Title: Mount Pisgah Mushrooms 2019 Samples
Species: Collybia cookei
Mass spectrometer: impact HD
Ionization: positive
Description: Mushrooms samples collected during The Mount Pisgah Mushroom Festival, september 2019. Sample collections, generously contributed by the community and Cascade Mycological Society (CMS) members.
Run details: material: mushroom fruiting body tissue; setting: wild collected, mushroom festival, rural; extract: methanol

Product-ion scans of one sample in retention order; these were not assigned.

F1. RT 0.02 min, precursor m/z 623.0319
<peaks>
331.944  9
351.951  6
373.954  4
393.962  16
413.970  11
415.967  13
455.983  12
457.975  5
475.991  19
477.984  27
540.003  85
541.007  12
558.013  24
623.033  100
</peaks>

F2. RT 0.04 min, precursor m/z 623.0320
<peaks>
269.923  5
289.929  5
331.944  8
351.952  5
353.948  4
393.963  19
413.969  12
415.967  10
455.982  16
457.979  4
475.989  16
477.984  29
540.004  84
541.005  8
558.015  22
623.031  100
</peaks>

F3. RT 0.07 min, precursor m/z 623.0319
<peaks>
289.929  4
331.944  6
351.952  6
393.964  19
413.971  12
415.965  11
455.984  16
457.977  5
475.990  18
477.984  30
540.004  86
541.006  8
558.015  29
623.032  100
</peaks>

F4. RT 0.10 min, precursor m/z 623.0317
<peaks>
289.930  6
331.944  7
351.949  6
393.963  14
395.962  4
413.970  8
415.967  12
455.982  11
457.976  4
475.987  13
477.985  30
478.986  4
540.003  83
541.008  10
558.015  26
623.032  100
</peaks>

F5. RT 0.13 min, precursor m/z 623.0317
<peaks>
289.932  5
331.943  8
333.938  4
351.949  6
393.965  14
413.969  9
415.964  9
455.982  15
457.982  5
475.989  19
477.985  30
540.003  78
541.006  7
558.015  26
623.031  100
</peaks>

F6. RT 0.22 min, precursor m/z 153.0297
<peaks>
70.033  2
81.014  12
82.022  14
83.030  29
84.053  5
86.962  2
93.016  27
95.032  36
110.044  100
111.028  3
</peaks>

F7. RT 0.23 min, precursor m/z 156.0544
<peaks>
68.016  9
81.014  11
82.022  15
83.030  44
84.033  2
84.050  3
93.016  37
95.032  72
96.034  5
110.044  100
111.030  4
111.046  5
154.111  5
</peaks>

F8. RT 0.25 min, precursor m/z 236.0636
<peaks>
75.011  6
83.019  7
84.014  4
86.032  4
89.032  6
93.003  3
97.001  5
97.035  3
100.084  25
101.031  14
102.064  8
110.046  3
111.018  4
114.027  2
115.049  6
117.027  3
120.040  3
126.034  3
130.062  4
136.051  5
140.049  3
143.047  12
144.054  2
144.079  3
148.987  9
150.069  2
157.065  4
162.021  9
172.073  3
177.046  4
188.068  3
202.126  100
203.131  11
216.140  3
234.154  71
</peaks>

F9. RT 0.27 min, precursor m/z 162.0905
<peaks>
58.033  2
60.047  6
84.052  5
84.998  55
86.004  2
98.032  3
102.063  100
103.011  76
103.068  4
104.014  4
160.077  3
162.091  93
</peaks>

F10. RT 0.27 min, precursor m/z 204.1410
<peaks>
84.998  20
87.015  4
100.084  21
113.033  4
172.112  100
173.116  7
202.126  3
204.141  56
</peaks>

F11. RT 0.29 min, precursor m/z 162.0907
<peaks>
60.048  4
84.016  6
84.051  9
84.998  57
86.002  3
101.031  3
102.063  79
103.011  92
103.067  6
104.015  4
130.063  3
130.096  3
162.091  100
</peaks>

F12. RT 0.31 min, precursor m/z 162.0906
<peaks>
58.034  2
60.047  2
70.033  3
84.051  7
84.998  42
102.064  96
103.011  71
103.067  4
106.011  2
120.055  10
130.097  2
131.100  2
132.044  2
160.110  2
162.091  100
</peaks>

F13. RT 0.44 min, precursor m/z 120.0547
<peaks>
65.005  4
77.007  52
78.012  3
91.025  35
92.028  6
93.040  3
95.020  25
102.019  10
103.026  100
104.030  10
105.017  34
106.019  2
118.038  12
120.054  17
</peaks>

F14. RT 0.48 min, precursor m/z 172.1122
<peaks>
58.033  2
85.036  2
95.019  1
97.037  4
100.084  66
101.087  4
113.032  2
115.049  2
172.112  100
</peaks>

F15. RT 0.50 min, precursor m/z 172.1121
<peaks>
70.032  2
84.051  1
85.036  1
95.021  2
97.036  5
100.084  66
101.087  2
113.033  2
115.028  6
115.048  2
124.061  2
125.020  2
142.040  2
170.038  2
172.112  100
</peaks>

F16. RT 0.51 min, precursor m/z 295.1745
<peaks>
58.032  3
84.014  4
84.051  5
86.066  4
103.026  8
107.021  3
110.044  3
120.055  100
121.055  7
124.024  3
130.025  3
131.026  3
132.077  4
136.052  5
143.094  26
146.036  3
149.041  3
152.033  4
164.062  3
166.065  20
170.095  6
170.119  3
175.041  15
184.113  3
191.072  6
193.089  10
197.108  3
212.108  3
219.070  10
223.138  8
230.123  10
234.094  3
252.168  15
258.119  6
276.129  5
278.148  10
</peaks>

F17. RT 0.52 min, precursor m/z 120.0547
<peaks>
65.006  3
77.007  59
78.012  3
91.025  41
92.029  4
93.031  3
95.020  25
96.024  4
102.019  9
103.026  100
104.029  17
105.017  33
106.019  2
118.039  11
120.054  18
</peaks>

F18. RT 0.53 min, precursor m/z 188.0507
<peaks>
86.067  6
91.025  18
92.029  2
100.084  7
115.028  33
116.033  6
117.032  15
118.039  100
119.042  6
128.027  2
142.041  23
143.049  68
144.057  27
145.059  3
146.036  29
147.041  2
155.039  5
170.039  10
186.129  9
</peaks>

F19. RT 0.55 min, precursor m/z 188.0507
<peaks>
86.067  7
91.025  18
100.084  7
115.028  34
116.033  8
117.032  16
118.039  100
119.042  9
127.029  2
142.041  23
143.049  67
144.056  25
145.061  2
146.037  31
147.040  3
155.038  6
170.039  14
186.129  9
</peaks>

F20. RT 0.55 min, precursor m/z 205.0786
<peaks>
91.025  7
115.028  16
116.031  3
117.032  11
118.039  100
119.042  6
130.040  16
132.056  26
142.041  20
143.049  40
144.057  39
145.060  3
146.037  91
147.040  5
155.038  3
159.069  14
160.054  3
170.039  18
188.051  15
</peaks>

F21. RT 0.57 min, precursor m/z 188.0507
<peaks>
86.067  9
91.025  19
100.083  7
115.028  33
116.033  7
117.032  15
118.039  100
119.042  7
142.041  23
143.049  65
144.056  24
145.061  2
146.037  34
147.039  3
155.038  4
170.039  10
186.129  9
</peaks>

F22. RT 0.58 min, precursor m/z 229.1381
<peaks>
69.037  5
70.033  84
71.035  3
72.049  6
74.028  3
84.014  4
84.050  5
84.999  12
86.067  60
95.032  4
109.995  5
110.041  9
112.049  5
113.035  4
113.080  4
116.044  100
117.048  4
120.056  14
121.059  16
126.067  3
127.009  5
127.062  3
141.077  4
142.062  8
151.021  2
158.132  4
166.067  2
167.066  3
168.077  2
169.077  2
172.112  6
173.059  2
181.039  4
183.124  3
215.042  3
229.137  10
</peaks>

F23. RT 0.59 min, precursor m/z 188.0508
<peaks>
86.067  11
91.025  21
100.084  7
115.027  33
116.033  7
117.032  16
118.039  100
119.042  7
127.028  3
128.026  2
142.041  22
143.049  66
144.056  25
146.036  30
147.040  3
155.038  6
170.039  9
186.129  8
</peaks>

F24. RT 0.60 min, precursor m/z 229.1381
<peaks>
69.037  6
70.033  100
71.035  3
72.049  7
84.014  4
84.050  6
84.998  13
86.067  57
87.072  2
99.056  2
109.997  4
110.042  6
113.033  8
116.044  99
117.049  3
120.053  8
121.058  11
126.067  2
127.006  4
130.040  3
132.076  3
133.028  2
142.061  4
144.078  3
151.018  2
152.086  2
158.131  3
166.065  3
168.008  3
168.079  3
172.114  2
227.155  3
229.138  14
</peaks>

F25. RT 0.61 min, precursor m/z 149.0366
<peaks>
77.007  24
78.015  5
79.025  5
81.000  4
84.014  100
84.999  7
85.016  11
91.024  14
92.029  4
93.039  6
95.020  12
103.026  68
105.016  22
107.026  4
109.000  16
110.008  5
119.038  6
120.056  4
126.027  5
127.011  27
131.024  3
132.043  6
</peaks>

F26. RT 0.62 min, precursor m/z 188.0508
<peaks>
86.067  12
91.025  23
100.083  4
115.028  38
116.033  8
117.032  16
118.039  100
119.042  8
128.025  2
132.020  2
142.041  28
143.049  75
144.056  26
145.058  2
146.037  30
147.040  2
155.038  5
170.039  11
186.130  6
</peaks>

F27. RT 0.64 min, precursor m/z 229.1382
<peaks>
69.038  6
70.033  94
71.037  4
72.050  2
74.028  2
84.015  5
84.051  5
84.998  10
86.066  70
87.070  3
95.021  2
98.033  3
99.052  3
110.044  5
113.033  6
116.044  100
117.047  5
127.007  4
141.078  3
142.063  4
144.077  2
158.133  5
172.114  4
181.041  3
227.118  2
229.137  10
</peaks>

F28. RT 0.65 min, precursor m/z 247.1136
<peaks>
70.033  5
84.051  9
85.009  11
85.035  4
86.066  64
87.026  4
88.010  16
96.053  6
97.994  13
109.996  54
110.044  6
111.000  6
113.080  56
124.014  14
132.078  22
135.989  5
138.067  7
141.078  100
142.062  5
142.081  9
144.115  45
154.003  9
156.080  16
159.993  6
166.065  56
169.007  5
172.110  4
183.092  5
187.004  6
187.089  10
201.104  8
203.980  6
212.074  13
215.014  41
233.025  52
234.030  5
</peaks>

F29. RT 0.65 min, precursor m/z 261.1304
<peaks>
70.033  6
83.031  11
84.014  100
84.050  8
85.016  6
86.066  60
87.069  5
91.024  3
95.030  4
99.015  4
102.026  16
110.044  5
113.032  6
120.055  3
125.020  4
129.041  16
129.075  5
130.041  8
132.055  6
132.077  39
133.081  5
141.031  3
143.096  3
144.058  10
154.111  3
159.068  6
164.024  4
172.111  5
188.050  5
188.107  4
196.127  6
197.109  32
198.098  6
200.107  4
242.134  12
243.116  6
</peaks>

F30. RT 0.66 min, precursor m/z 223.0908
<peaks>
84.050  3
91.024  3
103.026  18
103.997  3
104.030  2
105.043  2
108.041  2
118.039  4
119.046  6
120.055  100
121.057  6
130.040  8
131.011  6
132.020  9
132.057  2
157.052  3
158.038  6
158.073  5
159.009  2
161.024  4
176.087  4
185.063  6
186.070  4
187.005  71
188.008  7
205.016  17
206.019  2
</peaks>

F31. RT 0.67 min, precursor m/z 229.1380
<peaks>
68.018  2
69.038  5
70.033  100
71.036  6
72.049  5
84.015  4
84.050  4
84.999  17
86.066  65
87.069  2
99.053  3
110.045  6
113.033  6
116.044  96
117.017  2
117.046  3
127.009  3
141.078  3
144.078  2
150.999  2
158.133  3
172.110  2
181.041  3
183.128  2
197.017  2
229.138  9
</peaks>

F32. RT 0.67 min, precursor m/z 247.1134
<peaks>
84.050  9
85.009  8
85.035  15
86.067  82
88.010  27
97.994  11
102.063  5
109.997  59
110.045  6
111.019  5
113.080  71
124.015  14
132.077  30
135.991  7
141.078  100
142.080  7
144.115  66
145.118  7
154.003  6
155.097  7
156.079  20
157.063  5
159.991  7
166.065  47
167.067  7
169.008  5
187.006  8
187.087  8
201.104  17
203.980  7
205.017  8
212.074  12
215.014  61
216.141  6
233.026  91
234.030  6
</peaks>

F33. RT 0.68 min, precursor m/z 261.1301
<peaks>
70.033  7
83.029  10
84.015  100
84.051  8
85.018  5
86.067  66
87.070  4
91.024  4
95.033  4
98.005  4
99.016  4
102.027  19
110.044  6
118.039  5
120.055  6
125.018  4
129.042  9
129.076  6
130.024  4
132.056  6
132.077  42
133.081  5
139.027  4
144.057  10
146.037  9
152.083  6
154.110  4
159.070  11
169.028  5
172.110  5
188.053  5
196.128  4
197.109  31
198.105  5
242.133  9
243.121  6
</peaks>

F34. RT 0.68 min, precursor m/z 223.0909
<peaks>
91.024  3
93.041  3
103.026  15
107.032  2
108.041  5
119.047  5
120.055  100
121.059  6
130.040  5
131.011  5
132.019  4
143.049  4
158.036  3
158.074  7
159.007  4
159.075  2
161.025  2
176.086  10
185.062  4
186.070  6
187.006  74
188.007  7
204.033  3
205.016  15
206.018  2
</peaks>

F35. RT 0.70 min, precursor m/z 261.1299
<peaks>
70.033  10
83.032  9
84.014  100
84.051  10
84.999  6
86.067  70
87.071  3
95.032  7
99.015  3
102.026  16
103.030  4
110.044  8
113.044  5
120.056  5
125.021  5
129.040  4
129.077  8
130.026  8
132.057  10
132.077  42
136.050  5
144.056  13
145.060  4
146.038  10
147.042  3
152.085  6
159.069  8
170.039  9
172.112  5
188.051  10
188.987  3
196.125  6
197.109  35
198.107  7
242.133  9
243.120  6
</peaks>

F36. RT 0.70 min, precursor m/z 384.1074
<peaks>
70.033  2
110.043  3
116.044  4
120.055  7
129.077  2
136.037  12
146.037  2
148.040  2
162.055  19
163.057  3
178.052  4
188.040  15
192.033  12
198.072  2
206.049  13
207.051  2
229.138  4
234.046  13
252.058  100
253.060  13
301.106  3
384.107  3
</peaks>

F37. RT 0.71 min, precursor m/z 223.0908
<peaks>
91.025  4
93.041  3
103.026  20
103.997  3
107.032  2
108.041  7
118.039  3
119.047  13
120.055  100
121.058  4
131.010  11
132.018  3
158.074  11
159.008  6
176.087  6
185.063  7
186.070  8
187.005  96
188.008  10
204.033  7
205.018  23
206.018  3
</peaks>

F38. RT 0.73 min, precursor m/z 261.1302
<peaks>
70.033  11
84.014  100
84.051  13
84.998  5
86.067  67
87.071  5
95.029  4
99.016  7
102.027  28
110.044  10
113.034  4
115.026  3
120.055  5
125.020  6
129.040  5
129.077  5
130.038  9
130.060  4
132.055  8
132.077  46
133.083  3
136.052  4
140.047  4
141.039  5
142.039  6
144.058  15
146.036  11
157.056  5
159.069  12
170.038  10
188.050  8
197.110  35
198.098  4
203.067  4
217.115  4
243.119  4
</peaks>

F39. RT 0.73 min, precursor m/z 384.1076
<peaks>
70.032  3
110.044  3
116.044  3
120.055  4
136.038  12
146.036  3
148.038  3
162.056  21
163.058  3
170.038  2
188.040  13
192.033  15
206.049  10
229.137  4
234.046  17
235.049  2
252.058  100
253.061  10
301.106  3
384.110  2
</peaks>

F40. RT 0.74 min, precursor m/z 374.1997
<peaks>
84.014  2
86.065  4
110.045  4
116.045  8
128.047  2
129.077  3
130.025  2
136.050  2
143.095  2
146.037  4
150.067  3
158.038  5
170.061  10
183.129  3
188.052  6
198.095  5
211.126  3
215.121  6
216.106  26
225.086  3
228.045  7
242.085  2
251.104  5
269.113  7
293.137  7
297.109  4
315.122  100
316.126  16
317.128  2
341.161  6
374.200  6
</peaks>
